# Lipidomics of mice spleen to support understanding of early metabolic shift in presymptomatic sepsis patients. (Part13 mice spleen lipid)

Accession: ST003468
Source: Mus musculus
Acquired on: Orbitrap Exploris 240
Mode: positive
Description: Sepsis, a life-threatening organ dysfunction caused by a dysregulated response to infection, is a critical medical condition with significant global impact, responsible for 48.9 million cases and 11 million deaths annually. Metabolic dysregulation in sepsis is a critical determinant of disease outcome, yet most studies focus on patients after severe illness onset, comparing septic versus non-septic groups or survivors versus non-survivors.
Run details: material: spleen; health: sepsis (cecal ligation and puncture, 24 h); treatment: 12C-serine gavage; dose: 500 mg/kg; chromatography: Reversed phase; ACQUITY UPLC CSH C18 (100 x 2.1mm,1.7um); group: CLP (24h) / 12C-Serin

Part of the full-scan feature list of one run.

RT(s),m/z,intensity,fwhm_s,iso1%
545,749.024,2.1e5,3,-
546,1044.203,1.7e6,13,96
546,1474.064,5.8e5,8,85
546,806.567,3.6e5,6,-
546,852.248,3.5e5,16,-
547,1458.089,1.6e6,8,108
547,910.222,4.0e5,8,-
547,912.225,3.8e5,5,-
547,892.539,3.5e5,6,-
548,1146.329,8.6e5,10,-
548,1048.203,6.8e5,15,-
548,770.562,4.0e5,5,-
548,820.528,3.0e5,7,-
549,792.554,9.1e5,10,56
549,788.039,7.4e5,8,-
549,1139.802,3.0e5,5,-
549,860.614,1.6e6,10,-
549,761.533,1.1e6,6,61
549,807.661,1.0e6,11,54
549,1128.814,7.3e5,8,-
549,1479.147,6.2e5,5,-
549,839.625,5.7e5,10,-
549,1129.317,4.6e5,5,-
549,227.450,3.2e5,8,-
550,746.060,2.4e6,8,17
550,818.524,1.9e6,12,46
550,757.052,1.9e6,10,-
550,768.552,1.7e6,10,55
550,1146.834,1.5e6,8,97
550,1491.117,9.3e5,8,-
550,1131.822,7.3e5,7,70
550,1487.609,6.6e5,6,-
550,702.213,4.9e5,30,-
550,961.528,4.0e5,14,-
550,706.539,3.0e5,7,-
550,757.520,2.9e5,5,-
551,1120.322,1.0e6,8,144
551,1481.129,8.0e5,7,-
551,787.538,7.5e5,8,-
551,834.499,5.5e5,6,-
551,788.496,3.4e5,12,-
551,1112.337,1.3e6,7,163
551,203.086,1.3e6,10,-
551,838.625,1.2e6,16,-
551,1479.622,9.7e5,7,108
551,386.762,8.4e5,12,60
551,203.081,8.0e5,10,-
551,1128.314,7.5e5,5,-
551,1123.333,7.3e5,7,108
551,1185.307,6.9e5,7,93
551,762.545,6.1e5,11,-
551,1162.298,5.6e5,6,168
551,614.483,3.1e5,9,-
552,745.558,2.3e6,7,46
552,1490.111,1.2e6,8,-
552,861.619,9.4e5,8,41
552,1154.317,7.0e5,6,104
553,734.680,2.0e6,7,43
553,754.046,1.7e6,8,-
553,1113.345,1.2e6,7,-
553,822.625,9.4e5,9,56
553,893.541,6.9e5,13,45
553,886.512,6.3e5,13,59
553,1113.846,6.2e5,8,-
553,824.543,1.2e6,12,79
553,1488.111,7.0e5,8,-
553,1480.619,6.2e5,7,-
553,842.530,2.8e5,9,-
553,547.493,2.6e5,7,-
554,780.556,6.1e5,8,-
554,451.741,2.4e5,7,-
554,792.588,1.3e6,9,-
554,890.530,7.3e5,13,48
554,518.457,6.6e5,7,-
554,814.512,4.3e5,14,-
554,776.233,3.9e5,25,-
554,706.540,3.6e5,3,-
555,841.527,7.8e5,12,-
555,473.399,6.5e5,9,45
555,918.523,5.9e5,12,-
555,862.554,3.4e5,5,-
556,490.425,1.5e6,8,31
556,594.242,8.3e5,7,59
556,546.488,6.3e5,7,-
556,894.183,4.9e5,7,-
556,1494.149,3.6e5,13,78
557,858.601,4.4e5,7,-
557,532.473,4.2e5,7,-
557,781.557,2.9e5,5,-
557,1159.839,2.4e5,5,-
558,793.588,4.1e5,7,-
558,882.605,2.2e5,7,-
558,777.561,1.2e6,24,-
558,759.071,3.5e5,7,-
558,788.487,3.1e5,9,43
558,563.467,2.9e5,7,-
558,1496.160,2.2e5,4,-
560,1194.818,1.3e6,8,-
560,1196.824,4.5e5,11,44
560,1222.849,3.2e5,9,-
